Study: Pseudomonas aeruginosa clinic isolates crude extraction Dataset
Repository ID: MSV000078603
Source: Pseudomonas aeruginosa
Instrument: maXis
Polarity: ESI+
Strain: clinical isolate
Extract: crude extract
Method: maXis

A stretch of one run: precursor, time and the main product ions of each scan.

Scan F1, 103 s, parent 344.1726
• x: 102.051; RelativeIntensity: 29
• x: 116.065; RelativeIntensity: 100
• x: 118.078; RelativeIntensity: 21
• x: 142.099; RelativeIntensity: 20
• x: 163.103; RelativeIntensity: 17
• x: 181.091; RelativeIntensity: 81
• x: 201.115; RelativeIntensity: 23
• x: 215.133; RelativeIntensity: 63
• x: 227.097; RelativeIntensity: 33
• x: 229.124; RelativeIntensity: 20
• x: 248.936; RelativeIntensity: 18
• x: 305.781; RelativeIntensity: 18
• x: 307.076; RelativeIntensity: 18
• x: 315.850; RelativeIntensity: 24

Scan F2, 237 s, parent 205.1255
• x: 110.994; RelativeIntensity: 13
• x: 120.068; RelativeIntensity: 15
• x: 120.948; RelativeIntensity: 12
• x: 121.044; RelativeIntensity: 15
• x: 125.933; RelativeIntensity: 13
• x: 130.063; RelativeIntensity: 13
• x: 131.060; RelativeIntensity: 14
• x: 152.092; RelativeIntensity: 15
• x: 154.012; RelativeIntensity: 13
• x: 155.043; RelativeIntensity: 14
• x: 159.061; RelativeIntensity: 26
• x: 160.067; RelativeIntensity: 100
• x: 169.049; RelativeIntensity: 15
• x: 203.140; RelativeIntensity: 12

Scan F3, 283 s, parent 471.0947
• x: 207.051; RelativeIntensity: 3
• x: 229.150; RelativeIntensity: 2
• x: 244.162; RelativeIntensity: 15
• x: 245.168; RelativeIntensity: 3
• x: 246.165; RelativeIntensity: 3
• x: 247.042; RelativeIntensity: 100
• x: 248.043; RelativeIntensity: 15
• x: 249.048; RelativeIntensity: 3
• x: 265.049; RelativeIntensity: 4
• x: 266.057; RelativeIntensity: 2
• x: 273.088; RelativeIntensity: 3
• x: 358.659; RelativeIntensity: 3
• x: 391.165; RelativeIntensity: 2
• x: 418.150; RelativeIntensity: 2

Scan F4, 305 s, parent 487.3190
• x: 242.146; RelativeIntensity: 13
• x: 243.149; RelativeIntensity: 5
• x: 244.163; RelativeIntensity: 100
• x: 245.166; RelativeIntensity: 25
• x: 246.168; RelativeIntensity: 3
• x: 428.843; RelativeIntensity: 3

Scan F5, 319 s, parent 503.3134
• x: 85.093; RelativeIntensity: 3
• x: 211.081; RelativeIntensity: 5
• x: 212.084; RelativeIntensity: 4
• x: 244.163; RelativeIntensity: 100
• x: 245.165; RelativeIntensity: 18
• x: 258.177; RelativeIntensity: 33
• x: 259.182; RelativeIntensity: 8
• x: 260.156; RelativeIntensity: 33
• x: 261.160; RelativeIntensity: 14
• x: 263.872; RelativeIntensity: 3
• x: 309.892; RelativeIntensity: 3
• x: 321.197; RelativeIntensity: 5
• x: 350.778; RelativeIntensity: 3
• x: 480.669; RelativeIntensity: 4

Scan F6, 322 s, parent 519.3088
• x: 136.078; RelativeIntensity: 6
• x: 245.107; RelativeIntensity: 7
• x: 249.036; RelativeIntensity: 5
• x: 257.999; RelativeIntensity: 7
• x: 258.177; RelativeIntensity: 26
• x: 259.195; RelativeIntensity: 5
• x: 260.158; RelativeIntensity: 100
• x: 261.161; RelativeIntensity: 13
• x: 334.851; RelativeIntensity: 5
• x: 371.290; RelativeIntensity: 5
• x: 384.314; RelativeIntensity: 6
• x: 408.243; RelativeIntensity: 6
• x: 440.810; RelativeIntensity: 6
• x: 454.474; RelativeIntensity: 6

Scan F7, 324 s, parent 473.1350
• x: 169.122; RelativeIntensity: 5
• x: 210.219; RelativeIntensity: 5
• x: 217.125; RelativeIntensity: 4
• x: 272.215; RelativeIntensity: 5
• x: 318.140; RelativeIntensity: 4
• x: 323.094; RelativeIntensity: 5
• x: 330.110; RelativeIntensity: 4
• x: 339.214; RelativeIntensity: 5
• x: 363.127; RelativeIntensity: 5
• x: 409.165; RelativeIntensity: 100
• x: 410.167; RelativeIntensity: 26
• x: 414.832; RelativeIntensity: 4
• x: 427.174; RelativeIntensity: 6
• x: 473.132; RelativeIntensity: 81

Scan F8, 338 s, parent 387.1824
• x: 101.057; RelativeIntensity: 7
• x: 166.961; RelativeIntensity: 7
• x: 175.011; RelativeIntensity: 100
• x: 175.147; RelativeIntensity: 7
• x: 176.015; RelativeIntensity: 11
• x: 193.028; RelativeIntensity: 11
• x: 227.040; RelativeIntensity: 10
• x: 231.073; RelativeIntensity: 26
• x: 275.061; RelativeIntensity: 9
• x: 316.107; RelativeIntensity: 9
• x: 331.118; RelativeIntensity: 13
• x: 339.209; RelativeIntensity: 11
• x: 352.882; RelativeIntensity: 11
• x: 359.245; RelativeIntensity: 10

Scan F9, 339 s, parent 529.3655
• x: 256.161; RelativeIntensity: 2
• x: 257.166; RelativeIntensity: 2
• x: 258.177; RelativeIntensity: 88
• x: 259.181; RelativeIntensity: 16
• x: 260.153; RelativeIntensity: 3
• x: 260.184; RelativeIntensity: 4
• x: 268.154; RelativeIntensity: 2
• x: 270.177; RelativeIntensity: 59
• x: 271.181; RelativeIntensity: 11
• x: 272.193; RelativeIntensity: 100
• x: 273.196; RelativeIntensity: 22
• x: 274.171; RelativeIntensity: 2

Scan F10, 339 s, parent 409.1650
• x: 229.049; RelativeIntensity: 14
• x: 282.865; RelativeIntensity: 15
• x: 310.908; RelativeIntensity: 20
• x: 321.201; RelativeIntensity: 52
• x: 334.855; RelativeIntensity: 18
• x: 339.213; RelativeIntensity: 41
• x: 350.851; RelativeIntensity: 28
• x: 352.864; RelativeIntensity: 21
• x: 357.227; RelativeIntensity: 20
• x: 367.128; RelativeIntensity: 15
• x: 368.862; RelativeIntensity: 19
• x: 370.875; RelativeIntensity: 16
• x: 406.994; RelativeIntensity: 15
• x: 409.164; RelativeIntensity: 100

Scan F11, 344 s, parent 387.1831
• x: 110.063; RelativeIntensity: 10
• x: 175.011; RelativeIntensity: 100
• x: 179.046; RelativeIntensity: 10
• x: 227.037; RelativeIntensity: 15
• x: 231.072; RelativeIntensity: 29
• x: 273.832; RelativeIntensity: 10
• x: 275.060; RelativeIntensity: 28
• x: 292.809; RelativeIntensity: 9
• x: 310.881; RelativeIntensity: 10
• x: 321.376; RelativeIntensity: 10
• x: 322.894; RelativeIntensity: 10
• x: 331.122; RelativeIntensity: 17
• x: 339.224; RelativeIntensity: 11
• x: 354.871; RelativeIntensity: 11

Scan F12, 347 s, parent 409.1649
• x: 203.911; RelativeIntensity: 10
• x: 214.914; RelativeIntensity: 13
• x: 224.895; RelativeIntensity: 9
• x: 274.885; RelativeIntensity: 12
• x: 316.843; RelativeIntensity: 10
• x: 318.846; RelativeIntensity: 10
• x: 321.202; RelativeIntensity: 23
• x: 339.214; RelativeIntensity: 43
• x: 350.854; RelativeIntensity: 13
• x: 351.859; RelativeIntensity: 13
• x: 352.866; RelativeIntensity: 16
• x: 357.220; RelativeIntensity: 25
• x: 370.874; RelativeIntensity: 15
• x: 409.164; RelativeIntensity: 100
